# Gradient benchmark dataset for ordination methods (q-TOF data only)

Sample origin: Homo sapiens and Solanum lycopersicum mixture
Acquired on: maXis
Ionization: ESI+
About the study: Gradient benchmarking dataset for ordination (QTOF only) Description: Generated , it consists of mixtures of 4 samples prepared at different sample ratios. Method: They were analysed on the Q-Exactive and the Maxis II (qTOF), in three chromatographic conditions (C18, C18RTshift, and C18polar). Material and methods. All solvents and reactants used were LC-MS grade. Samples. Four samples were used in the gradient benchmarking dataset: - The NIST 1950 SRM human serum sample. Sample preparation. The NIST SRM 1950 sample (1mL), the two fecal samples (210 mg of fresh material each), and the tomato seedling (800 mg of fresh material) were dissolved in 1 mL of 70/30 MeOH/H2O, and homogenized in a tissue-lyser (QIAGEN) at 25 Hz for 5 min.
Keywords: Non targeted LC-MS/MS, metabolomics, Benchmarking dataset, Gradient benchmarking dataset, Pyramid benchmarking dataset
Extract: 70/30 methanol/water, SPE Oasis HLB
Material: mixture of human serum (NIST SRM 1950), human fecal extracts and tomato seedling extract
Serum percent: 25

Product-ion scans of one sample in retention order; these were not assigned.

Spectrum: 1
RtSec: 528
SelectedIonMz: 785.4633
#m/z (Th)	rel. int.
167.1077	11
184.0738	86
185.0777	10
213.1133	9
311.1423	11
335.2139	7
341.1617	8
353.3225	9
411.1084	8
483.3710	9
520.3382	8
524.3672	9
622.0293	7
727.4648	21
728.4621	14
743.4204	8
785.4651	999

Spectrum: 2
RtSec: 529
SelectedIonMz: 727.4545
#m/z (Th)	rel. int.
189.0926	7
313.1521	6
336.1776	7
339.1746	7
349.2290	7
353.1673	7
375.2466	7
670.3454	6
725.5490	6
727.4595	999

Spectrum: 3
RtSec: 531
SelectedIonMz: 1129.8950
#m/z (Th)	rel. int.
149.1326	26
163.1482	24
169.1222	21
177.1636	25
191.1792	20
195.1377	33
209.1538	27
223.1691	29
245.2259	26
249.1849	30
263.2006	28
323.2729	48
341.2834	138
342.2868	35
359.2940	999
360.2973	244
361.3008	27

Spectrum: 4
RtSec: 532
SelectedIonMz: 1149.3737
#m/z (Th)	rel. int.
149.1327	48
163.1474	52
177.1633	34
195.1374	44
245.2245	35
249.1853	50
263.2032	31
341.2834	116
342.2887	45
357.2771	84
359.2942	999
360.2972	260
361.3038	36
399.2860	838
400.2909	153
557.4097	46
557.9097	39
736.5537	39
737.0559	33
755.5284	406
756.5309	209
757.5359	78
773.5424	161
774.5352	73
775.5573	35
791.5521	33
1113.8221	45
1114.8209	40

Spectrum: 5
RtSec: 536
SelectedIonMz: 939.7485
#m/z (Th)	rel. int.
339.2204	210
340.2235	39
357.2308	425
358.2342	74
375.2415	64
639.4861	999
640.4896	365
641.4930	73

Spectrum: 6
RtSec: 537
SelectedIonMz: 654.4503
#m/z (Th)	rel. int.
185.0090	55
189.0072	83
199.0267	57
203.0221	56
215.0561	58
252.0805	88
256.0767	53
259.0637	61
266.0945	84
269.0844	115
270.0909	111
271.0839	105
283.0989	81
284.1028	72
299.1150	132
334.1632	152
335.1655	76
336.1756	999
337.1807	706
338.1860	129
339.1833	226
353.1948	56
354.1897	184
355.1909	597
356.1952	152
357.1942	84
368.1641	120
373.1922	58

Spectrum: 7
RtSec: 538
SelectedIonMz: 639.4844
#m/z (Th)	rel. int.
321.2115	195
322.2134	33
323.2580	57
339.2201	905
339.2836	29
340.2246	195
357.2306	999
358.2347	149
359.2303	36
375.2416	142
376.2398	21
380.2472	22
639.4873	113

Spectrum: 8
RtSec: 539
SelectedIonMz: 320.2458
#m/z (Th)	rel. int.
93.0728	999
107.0879	987
149.1360	543
163.1511	771
259.1191	847
260.1273	461

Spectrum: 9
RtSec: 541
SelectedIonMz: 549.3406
#m/z (Th)	rel. int.
95.0854	31
180.1018	108
181.1030	30
184.0716	24
200.1226	20
229.1674	34
250.1824	20
255.1478	80
256.1545	49
257.1234	53
257.1650	999
258.1695	237
259.1706	45
301.1823	20
357.2434	20
422.2071	28
422.2440	181
423.2525	54
494.0127	22
547.3170	26

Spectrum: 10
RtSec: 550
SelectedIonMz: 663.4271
#m/z (Th)	rel. int.
137.0621	10
165.0941	9
173.0590	8
179.0146	7
265.9869	7
269.1345	7
402.3283	7
494.4934	9
512.2553	7
517.3431	8
605.4176	40
606.4208	20
622.0335	18
663.4308	999

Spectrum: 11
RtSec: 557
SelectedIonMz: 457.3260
#m/z (Th)	rel. int.
85.0290	27
133.0997	27
149.0975	253
149.1311	34
150.0991	25
151.1499	29
165.0566	32
165.0921	536
166.0951	66
173.1310	35
175.1499	58
177.0875	32
187.1462	66
189.0935	30
189.1235	25
191.1013	28
195.0646	34
203.1063	30
203.1778	30
205.1169	29
209.0834	26
237.1835	31
321.2745	91
355.2160	64
413.2420	33
449.2597	25
455.3063	149
457.3275	999

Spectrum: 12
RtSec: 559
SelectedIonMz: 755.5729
#m/z (Th)	rel. int.
184.0744	133
189.0332	20
207.0909	20
321.2402	999
322.2426	214
323.2418	21
455.3127	128
456.3195	72
457.3287	813
458.3322	244
459.3334	40

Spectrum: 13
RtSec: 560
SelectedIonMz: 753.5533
#m/z (Th)	rel. int.
137.0578	21
165.0865	20
189.0283	27
321.1654	24
321.2406	999
322.2400	175
323.1508	21
455.3095	151
456.3168	115
457.3286	468
458.3245	90
605.4067	27

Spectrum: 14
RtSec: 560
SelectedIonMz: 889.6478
#m/z (Th)	rel. int.
104.1076	21
455.2348	20
455.3136	579
456.3172	268
457.3287	999
458.3325	249
459.3464	38
496.3448	25

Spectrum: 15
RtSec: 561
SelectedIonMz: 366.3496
#m/z (Th)	rel. int.
119.0845	37
135.1167	34
149.1307	37
163.1477	41
175.1472	50
177.1593	36
181.0297	34
201.1671	33
203.1804	35
213.0493	36
215.1802	62
220.2132	38
235.1460	32
237.1113	32
275.2803	34
282.3149	88
296.2764	39
296.3295	999
297.3346	188
298.3477	41
338.3519	75
339.2214	82
366.3472	656

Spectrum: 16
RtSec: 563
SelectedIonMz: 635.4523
#m/z (Th)	rel. int.
337.2061	329
338.2075	65
355.2148	999
356.2183	164
357.2243	29
373.2270	215
374.2289	35
378.2289	28
635.4551	132

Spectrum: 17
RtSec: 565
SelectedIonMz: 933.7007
#m/z (Th)	rel. int.
337.2048	99
355.2151	266
356.2178	49
373.2254	51
635.4550	999
636.4585	370
637.4608	79

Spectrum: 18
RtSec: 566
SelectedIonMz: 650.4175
#m/z (Th)	rel. int.
215.0563	121
271.0833	113
273.0793	84
285.0773	58
289.0962	54
295.0969	76
296.1428	46
299.1144	64
309.1145	48
313.1082	56
323.1302	41
332.1440	89
334.1582	107
350.1532	279
351.1586	89
352.1711	110
353.1761	264
354.1786	50
355.1788	112
366.1484	45
369.1912	83
370.1891	165
371.1875	999
372.1914	174
373.1876	286
384.1600	92
494.2673	51
650.4241	64

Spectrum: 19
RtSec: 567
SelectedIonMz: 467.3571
#m/z (Th)	rel. int.
93.0727	20
123.1162	35
141.1281	46
165.0911	420
166.0947	209
167.0914	23
205.1225	29
206.1246	20
253.2512	28
263.2401	24
299.2602	27
337.2063	289
338.2052	82
355.1579	25
355.2154	999
356.2193	191
357.2234	28
359.2108	30
373.2274	246
374.2295	49

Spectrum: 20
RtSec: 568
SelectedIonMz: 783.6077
#m/z (Th)	rel. int.
184.0738	49
321.2402	32
321.2749	81
483.3432	48
484.3528	428
485.3590	999
486.3611	300
487.3640	54

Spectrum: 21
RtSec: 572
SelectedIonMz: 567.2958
#m/z (Th)	rel. int.
96.0467	19
159.1192	21
165.0942	112
179.1454	19
203.1362	20
209.0726	24
218.9864	18
233.1498	29
267.1174	39
302.3194	24
339.2848	65
355.2157	22
438.3521	24
481.2419	19
508.2876	23
531.3375	20
541.2790	20
552.2730	18
565.3108	20
565.3665	27
567.2958	999

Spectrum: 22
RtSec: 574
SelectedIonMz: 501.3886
#m/z (Th)	rel. int.
92.0619	49
133.0994	59
165.0849	56
166.0868	51
175.0275	52
180.1138	47
183.0412	59
203.0646	56
209.0797	63
227.0687	51
231.1353	53
297.1416	52
321.2759	63
351.2312	48
483.3089	50
483.3492	53
499.3699	111
501.3913	999

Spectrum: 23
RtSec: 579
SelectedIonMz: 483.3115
#m/z (Th)	rel. int.
93.0682	50
121.1011	46
135.1156	92
137.0946	47
149.1017	45
149.1302	61
151.0983	42
161.0099	45
162.1348	64
163.1466	69
165.0888	250
166.0952	136
175.1520	63
176.1515	41
177.0879	46
187.0853	47
189.1650	80
201.1640	64
221.0901	44
229.1936	54
241.1952	64
257.1661	42
321.2781	999
322.2820	148
367.3408	41
480.3477	41
481.3637	157
483.3049	65

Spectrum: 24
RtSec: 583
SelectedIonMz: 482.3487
#m/z (Th)	rel. int.
93.0705	27
95.0867	53
109.0992	33
123.1168	31
137.1269	31
147.1179	40
149.0959	22
152.0468	24
165.0521	27
165.0908	785
166.0941	86
177.0893	39
186.0648	47
187.0754	31
191.1040	28
199.0284	28
203.1823	48
205.1169	36
247.1753	24
267.1216	25
279.2152	24
299.2459	36
321.2760	999
322.2785	115
337.2034	31
339.2189	28
477.3027	32
480.3275	34

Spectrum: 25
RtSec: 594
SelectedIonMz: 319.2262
#m/z (Th)	rel. int.
109.1023	49
119.0863	29
121.1007	45
122.0744	38
137.0976	138
165.0920	999
166.0950	187
205.1168	41

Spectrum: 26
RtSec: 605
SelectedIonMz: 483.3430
#m/z (Th)	rel. int.
180.0715	32
187.0849	38
293.1837	41
305.2721	33
311.1889	144
317.2473	50
319.2583	501
320.2632	52
321.2784	96
322.2475	42
322.2862	33
323.1935	34
325.2178	33
329.1989	194
330.2013	41
334.2069	35
397.2725	62
427.2781	56
443.2366	53
461.2518	47
481.3618	141
483.3444	999

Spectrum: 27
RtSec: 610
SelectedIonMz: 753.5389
#m/z (Th)	rel. int.
123.0398	48
165.0923	167
168.0737	43
177.0339	41
191.1052	40
251.0876	40
255.1282	39
328.1489	70
343.2427	41
400.2111	38
425.3510	65
426.3427	53
590.4300	43
591.4220	43
592.4376	999
593.3789	49
593.4399	624
594.4374	118
608.4338	77
610.4421	257
611.4516	118
626.4360	49
657.4993	39
715.5069	49
717.5211	98
718.5233	89
733.5101	87
751.5381	91

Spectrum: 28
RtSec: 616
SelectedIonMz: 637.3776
#m/z (Th)	rel. int.
90.9484	60
160.0002	52
173.1332	52
179.0850	57
197.1366	53
198.9777	55
261.1375	65
263.1264	54
270.1055	52
277.0760	79
345.6974	56
351.1917	69
353.2022	117
366.2072	59
497.3644	54
545.3260	57
546.3192	98
557.3080	55
567.2664	108
568.2772	101
637.3853	999

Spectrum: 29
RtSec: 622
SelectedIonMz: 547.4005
#m/z (Th)	rel. int.
293.1797	289
294.1852	47
311.1891	999
312.1922	227
329.1999	161
330.2057	37
334.2070	27

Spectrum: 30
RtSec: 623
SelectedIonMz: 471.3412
#m/z (Th)	rel. int.
165.0948	62
167.0947	49
189.0526	48
209.0876	48
213.1547	48
217.0493	49
321.2800	104
322.2756	86
363.1721	48
469.3703	67
471.3424	999

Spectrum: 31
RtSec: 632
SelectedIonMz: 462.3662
#m/z (Th)	rel. int.
135.0800	76
149.0957	55
164.0841	92
165.0910	721
166.0980	164
175.1148	49
177.0897	52
178.0993	112
184.9509	55
189.0916	63
189.1259	52
191.1051	108
201.1285	48
203.1069	999
204.1109	165
205.1205	108
207.0339	123
223.0637	282
225.0435	596
226.0423	95
229.1212	71
281.0537	174
283.0301	62
285.0088	91
299.0618	522
300.0613	135
411.3264	45
444.3580	91

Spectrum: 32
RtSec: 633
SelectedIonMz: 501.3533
#m/z (Th)	rel. int.
88.9525	28
119.0924	38
131.0866	49
148.1181	35
151.0685	28
159.0850	30
177.0898	30
223.1058	32
247.1740	40
291.2141	30
307.2617	30
327.2234	49
331.2135	47
427.3505	27
497.3550	29
499.3009	30
499.3786	134
501.3576	999

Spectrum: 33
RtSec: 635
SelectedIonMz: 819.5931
#m/z (Th)	rel. int.
123.0411	68
184.0752	71
195.0964	54
209.0851	51
311.1431	54
311.1841	108
312.1961	65
485.3637	190
501.3520	55
502.3603	90
569.4349	167
694.4168	68
694.5131	339
695.5213	345
696.5060	68
819.5991	999

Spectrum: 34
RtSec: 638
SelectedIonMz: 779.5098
#m/z (Th)	rel. int.
137.0566	68
178.0963	61
184.0723	90
211.1220	53
213.1111	56
221.1168	55
293.1800	110
299.1895	66
310.2639	53
311.1878	219
329.1970	67
409.1918	60
437.2031	53
449.2766	54
597.4936	53
779.5132	999

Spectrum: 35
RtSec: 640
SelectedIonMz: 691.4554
#m/z (Th)	rel. int.
171.0871	31
181.0800	28
184.0786	24
214.1497	20
367.1861	24
520.5117	29
633.4532	26
689.4991	30
691.4602	999

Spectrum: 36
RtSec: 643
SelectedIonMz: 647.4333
#m/z (Th)	rel. int.
215.1107	25
219.0826	40
252.0582	27
255.2163	30
291.0858	38
305.1350	26
352.2149	28
367.1968	31
493.3405	23
589.4301	97
591.4307	31
609.4744	23
645.4669	23
647.4347	999

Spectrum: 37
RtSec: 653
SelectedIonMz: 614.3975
#m/z (Th)	rel. int.
225.0435	60
227.0516	60
238.0631	56
241.0571	79
251.0700	57
255.0660	124
263.0703	78
264.0767	70
269.0843	106
275.0740	180
276.0803	86
277.0901	202
278.0626	51
278.0962	145
281.0836	57
283.0930	53
291.1025	77
293.1137	64
295.0996	296
296.1040	67
309.1142	104
330.1290	71
332.1449	188
333.1681	80
334.1601	999
335.1629	598
336.1698	63
337.1688	97

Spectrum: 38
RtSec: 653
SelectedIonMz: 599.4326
#m/z (Th)	rel. int.
319.1935	625
320.1952	120
337.2052	999
338.2079	200
339.2110	35
355.2125	36
360.2214	22

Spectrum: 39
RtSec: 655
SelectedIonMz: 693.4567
#m/z (Th)	rel. int.
185.0102	108
189.0050	157
191.0027	85
195.0685	121
199.0263	109
202.9996	93
203.0262	78
209.0757	87
211.0204	76
215.0323	73
225.0423	151
237.1051	76
239.0612	105
243.0526	94
245.0384	78
259.0494	96
334.1676	152
335.1482	195
336.1621	82
337.1683	999
338.1716	108
339.1631	197
353.1664	76
355.1935	159
379.2782	122
414.2321	96
520.5149	112
691.4586	82

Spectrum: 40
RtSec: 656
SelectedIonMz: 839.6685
#m/z (Th)	rel. int.
308.2658	46
329.1493	48
351.1669	46
379.2815	999
380.2848	237
381.1790	51
381.2962	52
383.1635	51
412.2827	52
445.3448	59
471.3454	119
472.3531	53
480.3173	69
481.2364	46
481.2934	51
481.3643	125
483.2555	51
483.3818	995
484.3896	348
485.3702	284
486.3553	49
519.3045	65
837.3658	47
837.4595	50

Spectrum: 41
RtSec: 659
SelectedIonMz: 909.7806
#m/z (Th)	rel. int.
109.1018	89
123.1139	145
147.1189	329
148.1196	135
149.0937	124
161.1307	80
177.1659	96
187.1540	84
189.1267	277
189.1621	86
203.1811	379
205.1921	90
207.1738	351
217.1951	424
232.2027	85
241.1989	84
243.2142	90
245.2224	196
247.2078	111
285.2584	123
407.3717	257
408.3610	109
425.3753	999
426.3803	450
427.3827	89
443.3874	496
444.3907	196
471.3822	86

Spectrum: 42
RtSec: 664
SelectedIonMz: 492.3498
#m/z (Th)	rel. int.
108.0918	36
123.0870	31
135.1179	52
151.0758	32
175.9997	34
177.0854	54
181.0815	35
192.0475	999
193.0501	113
194.0427	42
280.2182	30
288.8881	35
319.1819	31
377.2030	32
456.2726	62
456.3308	206
457.3364	46
458.3383	31
474.3344	101
475.3455	39
476.3486	34
489.3588	42
490.3641	38

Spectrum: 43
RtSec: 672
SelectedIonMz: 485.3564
#m/z (Th)	rel. int.
98.0968	36
112.0214	41
186.0636	56
189.1631	37
197.0785	74
203.0656	37
223.0943	47
269.1903	36
285.1015	40
321.2742	770
322.2365	45
322.2750	127
453.3752	102
482.3852	59
483.3827	708
485.3568	999

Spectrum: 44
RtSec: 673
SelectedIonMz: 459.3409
#m/z (Th)	rel. int.
91.0530	28
107.0832	26
109.1004	45
123.1140	25
135.1148	34
137.0962	77
139.0729	31
147.1138	35
149.0924	43
149.1305	51
163.1120	32
164.0869	83
165.0912	999
166.0960	56
175.1084	47
177.0901	65
187.1080	41
189.1304	25
191.1047	148
199.1145	38
201.1614	35
203.1066	88
205.1208	218
205.1928	41
319.1950	46
426.3488	63
444.3573	145
457.3615	35

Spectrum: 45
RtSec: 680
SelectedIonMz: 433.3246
#m/z (Th)	rel. int.
97.0672	48
109.1023	103
113.0000	73
135.1332	49
136.0540	49
137.0593	739
138.0602	62
147.0788	65
149.1002	87
151.0741	157
163.0734	138
171.1095	49
177.0904	999
178.0967	101
189.1255	139
190.1298	64
191.1077	218
192.1099	54
199.1077	53
205.1174	84
229.0367	49
243.1250	48
373.1878	54
433.3310	67

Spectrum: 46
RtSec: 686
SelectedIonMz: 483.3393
#m/z (Th)	rel. int.
102.0929	47
165.0917	52
209.0753	38
228.2320	678
246.2365	66
251.1291	49
257.1077	41
277.1749	53
283.2241	38
283.2666	367
284.2565	53
321.2796	57
465.3320	271
466.3493	82
481.3034	53
481.3672	202
483.3452	999

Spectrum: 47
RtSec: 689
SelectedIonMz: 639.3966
#m/z (Th)	rel. int.
177.0531	24
177.0884	99
209.0838	25
237.1183	26
259.1292	25
261.1488	46
266.2911	24
273.1496	21
274.1411	26
287.1692	33
301.2141	23
311.1657	45
312.1808	36
325.1619	37
345.2135	29
389.2047	25
431.2433	29
485.3064	28
547.3381	69
548.3455	54
555.4302	27
565.3256	42
621.3960	105
622.3947	46
623.3876	21
636.4383	28
637.1328	27
639.4011	999

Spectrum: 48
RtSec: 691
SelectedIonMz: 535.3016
#m/z (Th)	rel. int.
123.0390	49
123.0813	58
139.0730	33
140.9860	33
170.9953	52
174.9881	54
223.0657	36
246.8557	39
257.0823	55
257.2382	36
258.0718	32
272.1027	35
272.9354	43
282.2846	44
283.1884	214
284.1903	41
287.2429	33
295.2028	51
311.2217	51
313.1974	32
331.2188	35
334.9946	31
363.1758	52
473.0881	31
477.2704	41
515.3738	61
533.3762	133
535.3047	999

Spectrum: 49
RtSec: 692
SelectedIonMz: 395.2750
#m/z (Th)	rel. int.
116.9800	182
130.9990	209
142.9997	166
145.0148	184
148.9610	208
153.0199	184
157.0171	133
158.9941	304
160.9927	106
167.0358	153
170.9958	252
171.0329	119
173.0106	362
174.9910	999
176.9859	235
177.0064	191
181.0520	123
184.9830	154
185.0114	244
189.0055	700
191.0031	191
199.0026	176
199.0233	217
203.0224	241
213.0425	160
313.1664	193
331.1761	122
395.2782	186

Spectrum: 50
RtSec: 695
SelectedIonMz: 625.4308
#m/z (Th)	rel. int.
393.9717	34
413.9757	23
415.9701	23
455.9865	31
475.9910	37
477.9891	64
540.0067	140
541.0092	38
558.0172	45
622.0287	999
623.0320	350

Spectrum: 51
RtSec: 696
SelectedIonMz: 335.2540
#m/z (Th)	rel. int.
100.0718	45
104.9995	46
127.0773	50
200.8588	65
218.8605	49
227.9451	45
258.8710	46
295.1936	80
296.1976	46
313.2046	184
331.2141	149
335.2540	999
